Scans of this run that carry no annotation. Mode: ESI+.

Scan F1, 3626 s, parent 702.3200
Large [> 15 %]: 684.664; 364.300; 339.351 | Small [≤ 15 %]: 683.971; 392.350; 390.332

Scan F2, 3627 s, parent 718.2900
Large [> 15 %]: 340.292; 184.073 | Small [≤ 15 %]: 577.516; 341.295; 339.289

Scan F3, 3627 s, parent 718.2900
Large [> 15 %]: 699.676; 577.624; 393.335; 379.328; 378.325; 340.344; 339.316; 184.047 | Small [≤ 15 %]: 700.755; 392.325; 380.313

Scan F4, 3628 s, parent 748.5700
Large [> 15 %]: 607.688 | Small [≤ 15 %]: 606.758; 605.733; 184.114

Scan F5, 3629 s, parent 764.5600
Large [> 15 %]: 602.722; 584.722; 262.314; 185.130; 184.104 | Small [≤ 15 %]: 623.688; 586.679; 579.668; 378.407; 186.160

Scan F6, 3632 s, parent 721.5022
Large [> 15 %]: 184.050 | Small [≤ 15 %]: 703.755; 702.832; 580.702; 579.592; 482.537; 185.115

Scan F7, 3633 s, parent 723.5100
Large [> 15 %]: 667.524; 664.584; 663.664; 599.642; 184.111 | Small [≤ 15 %]: 706.741; 705.821; 704.956; 665.664; 608.511

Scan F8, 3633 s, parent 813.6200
Large [> 15 %]: 754.665; 628.664; 184.087 | Small [≤ 15 %]: 795.899; 627.734; 185.072

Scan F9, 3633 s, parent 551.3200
Large [> 15 %]: 495.265; 439.203; 383.140 | Small [≤ 15 %]: 551.328

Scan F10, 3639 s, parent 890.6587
Large [> 15 %]: 184.051 | Small [≤ 15 %]: 872.959; 871.950; 831.782; 759.878; 705.769; 626.568

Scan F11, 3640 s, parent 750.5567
Large [> 15 %]: 732.701; 663.647; 609.659; 607.741; 392.311; 390.400; 387.382; 364.378; 359.303; 184.055 | Small [≤ 15 %]: 707.664; 689.936; 608.616; 606.927; 605.750; 418.160; 412.467; 366.428; 361.443; 186.027; 185.047

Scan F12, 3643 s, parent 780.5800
Large [> 15 %]: 639.570; 417.336; 393.295; 391.320; 389.296; 388.292; 387.289; 184.073; 118.123; 95.086 | Small [≤ 15 %]: 394.298; 392.292; 390.276; 364.260; 363.289; 360.260; 356.294; 296.322; 295.318; 294.315; 159.117; 147.116; 146.981; 145.101; 135.116; 133.101; 131.085; 123.117; 121.101; 119.085; 109.101; 107.085; 105.070; 97.101; 93.070; 91.054

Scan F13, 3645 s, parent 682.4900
Large [> 15 %]: 665.820; 664.797; 663.925; 646.742; 552.484; 440.398; 439.222; 327.110 | Small [≤ 15 %]: 673.848; 647.864; 626.708; 624.733; 623.764; 622.713; 608.863; 570.477; 551.434; 502.794; 396.387; 342.395; 341.321; 328.304; 215.056

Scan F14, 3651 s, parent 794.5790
Large [> 15 %]: 735.595; 653.632; 184.028 | Small [≤ 15 %]: 751.702; 639.655; 614.641

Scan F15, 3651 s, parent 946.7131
Large [> 15 %]: 282.278; 264.268; 184.073 | Small [≤ 15 %]: 823.533; 737.795; 555.524; 555.493; 503.763; 490.241; 481.396; 406.493; 399.271; 366.315; 287.273; 284.333; 252.266; 198.769; 146.984; 106.887

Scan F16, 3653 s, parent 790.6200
Large [> 15 %]: 185.075; 184.089 | Small [≤ 15 %]: 610.736; 605.644; 186.100

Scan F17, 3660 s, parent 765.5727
Large [> 15 %]: 406.307; 389.304; 361.273; 308.331; 264.268; 184.073 | Small [≤ 15 %]: 625.517; 378.277; 366.345; 269.226; 203.179; 186.077; 185.077; 171.116; 157.101; 147.117; 144.138; 135.117; 133.101; 131.085; 129.054; 123.117; 121.101; 119.085; 117.070; 109.101; 107.085; 105.070; 95.085; 93.070; 91.054

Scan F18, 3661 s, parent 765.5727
Large [> 15 %]: 748.706; 625.643; 406.375; 378.315; 361.304 | Small [≤ 15 %]: 389.374; 184.071

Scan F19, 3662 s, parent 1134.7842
Large [> 15 %]: 1116.982; 972.977; 309.322 | Small [≤ 15 %]: 1118.060; 1114.814; 1112.909; 1098.990; 1054.135; 1045.144; 1022.883; 1014.897; 1007.377; 971.883; 971.181; 961.007; 910.877; 894.686; 815.723; 694.637; 679.858; 661.758; 652.735; 646.760; 645.775; 636.693; 632.506; 627.844; 608.828; 591.666; 577.040; 550.605; 530.271; 507.506; 494.884; 484.587; 469.545

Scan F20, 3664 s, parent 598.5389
Large [> 15 %]: 580.631; 579.626; 369.391; 368.388; 341.360; 340.357; 297.333; 296.330; 269.302; 268.299; 264.268; 250.252 | Small [≤ 15 %]: 562.632; 561.614; 506.565; 352.394; 324.363; 313.327; 312.324; 301.329; 300.325; 95.085

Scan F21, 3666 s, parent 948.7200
Large [> 15 %]: 930.840; 606.729 | Small [≤ 15 %]: 624.818; 605.705; 604.816

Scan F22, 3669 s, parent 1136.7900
Large [> 15 %]: 1119.187; 974.667; 788.888; 783.826; 738.382; 650.388; 632.832; 614.073; 498.368; 393.319; 310.329; 309.366 | Small [≤ 15 %]: 1101.158; 1091.877; 1088.030; 1084.450; 1050.442; 1018.048; 882.398; 880.638; 877.167; 867.601; 853.778; 852.720; 805.797; 751.747; 724.838; 714.853; 690.818; 623.327; 575.541; 556.517; 527.306; 512.416; 492.694; 429.022

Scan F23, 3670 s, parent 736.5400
Large [> 15 %]: 185.077; 184.073 | Small [≤ 15 %]: 294.315; 186.077

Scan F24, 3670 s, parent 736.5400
Large [> 15 %]: 718.608; 663.578; 612.746; 185.018; 184.034 | Small [≤ 15 %]: 719.743; 701.771; 677.756; 676.941; 675.785; 662.907; 638.657; 595.711; 551.720; 294.282; 186.059

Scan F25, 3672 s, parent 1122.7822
Large [> 15 %]: 1105.074; 1101.156; 1092.560; 1086.975; 1073.661; 1065.223; 1063.128; 1062.160; 1045.100; 1013.156; 1011.822; 998.650; 991.062; 957.382; 933.981; 915.924; 901.978; 862.168; 701.599; 677.450; 675.553; 637.732; 634.708; 603.791; 591.583; 571.695; 564.523; 550.365; 520.301; 512.537; 507.357; 495.405; 339.209; 310.279; 309.187; 258.098

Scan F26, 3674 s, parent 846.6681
Large [> 15 %]: 661.776 | Small [≤ 15 %]: 828.924; 787.740; 705.723; 184.035

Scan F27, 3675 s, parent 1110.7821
Large [> 15 %]: 1093.283; 1078.909; 1075.011; 1067.975; 1050.924; 1049.299; 929.921; 921.971; 897.987; 768.886; 638.911; 508.377; 498.416; 475.351 | Small [≤ 15 %]: 1106.821; 1077.036; 1051.908; 1035.283; 1023.275; 1018.916; 974.155; 918.745; 866.132; 864.053; 826.385; 785.971; 726.858; 712.663; 695.156; 655.828; 643.789; 528.446; 518.097; 499.134; 461.362; 330.838

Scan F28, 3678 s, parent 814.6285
Large [> 15 %]: 184.982; 184.053 | Small [≤ 15 %]: 797.912; 630.637

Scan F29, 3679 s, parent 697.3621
Large [> 15 %]: 680.440; 679.789; 340.041; 323.338; 305.329 | Small [≤ 15 %]: 678.800; 641.579

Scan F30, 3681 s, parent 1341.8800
Large [> 15 %]: 1324.636; 1318.251; 1306.459; 1288.249; 1284.330; 1282.465; 1280.237; 1232.661; 1211.265; 1193.858; 1171.349; 1169.553; 1168.452; 1145.962; 1138.141; 1038.159; 994.056; 959.962; 954.513; 946.046; 932.134; 850.340; 777.245; 764.748; 759.677; 758.652; 746.950; 704.796; 521.428; 519.198; 474.814 | Small [≤ 15 %]: 1333.592; 1199.665; 934.485; 772.341; 694.635

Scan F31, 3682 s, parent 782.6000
Large [> 15 %]: 393.296; 391.312; 390.308; 389.305; 184.073 | Small [≤ 15 %]: 723.488; 599.500; 577.515; 394.298; 392.292; 295.319; 294.315; 264.269; 146.982; 121.101; 95.086

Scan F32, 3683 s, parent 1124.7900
Large [> 15 %]: 1108.020; 1107.104; 1065.147; 1035.475; 1024.160; 916.098; 763.989; 661.711; 626.774; 498.489; 456.985; 284.104 | Small [≤ 15 %]: 1089.127; 1010.788; 1006.409; 954.646; 925.206; 899.194; 871.909; 859.724; 857.715; 849.421; 828.883; 822.859; 784.943; 767.089; 741.058; 651.204; 638.692; 605.774; 591.921; 522.677; 516.618; 456.330; 421.385; 418.364

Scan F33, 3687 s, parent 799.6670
Large [> 15 %]: 781.755; 658.714; 184.034 | Small [≤ 15 %]: 740.725

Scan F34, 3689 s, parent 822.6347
Large [> 15 %]: 763.717; 681.672; 184.043 | Small [≤ 15 %]: 804.721; 762.688

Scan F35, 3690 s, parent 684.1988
Large [> 15 %]: 429.088; 359.028; 355.069; 341.017; 299.061; 285.009; 239.094; 225.042; 221.084; 149.045 | Small [≤ 15 %]: 475.002; 418.995; 400.984; 281.051; 223.063; 167.055

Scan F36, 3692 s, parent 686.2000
Large [> 15 %]: 402.982; 361.025; 360.028; 359.028; 357.067; 355.069; 343.016; 342.018; 341.017; 301.058; 299.061; 287.006; 286.009; 285.009; 281.050; 239.094; 227.038; 226.042; 225.042; 223.078; 222.084; 221.084; 167.055; 151.041; 149.045 | Small [≤ 15 %]: 420.992; 400.984; 356.070; 324.986; 300.062; 294.315; 283.048; 266.998; 241.091; 240.095; 150.043

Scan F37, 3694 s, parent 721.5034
Large [> 15 %]: 705.663; 704.803; 663.548; 185.100; 184.105 | Small [≤ 15 %]: 703.793; 688.678; 687.864; 664.659; 607.604; 581.785; 580.804; 364.326

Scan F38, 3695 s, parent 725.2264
Large [> 15 %]: 707.698; 706.721; 681.603; 666.666; 365.363; 364.299; 361.319 | Small [≤ 15 %]: 708.610; 689.728; 682.678; 669.604; 668.624; 667.646; 665.584; 664.702; 627.684; 608.841; 601.675; 600.677; 594.693; 451.465; 362.351

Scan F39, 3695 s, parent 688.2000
Large [> 15 %]: 363.023; 362.026; 361.025; 360.028; 359.029; 357.067; 345.013; 344.016; 343.015; 342.018; 301.059; 287.006; 286.009; 285.009; 241.091; 239.094; 227.039; 226.043; 225.043; 223.080; 222.084; 221.084; 167.055; 151.041; 149.045 | Small [≤ 15 %]: 420.992; 402.981; 358.067; 356.070; 341.016; 300.062; 299.062; 283.048; 240.095; 169.051; 150.043

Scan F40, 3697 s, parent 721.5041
Large [> 15 %]: 702.904; 580.736; 184.048 | Small [≤ 15 %]: 704.728; 703.853; 663.693; 579.695; 185.026

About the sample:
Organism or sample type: Homo sapiens
MS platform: LTQ Orbitrap Velos
Treatment: icMERS-CoV infection
Material: primary lung fibroblasts
Time: 24 h
Method: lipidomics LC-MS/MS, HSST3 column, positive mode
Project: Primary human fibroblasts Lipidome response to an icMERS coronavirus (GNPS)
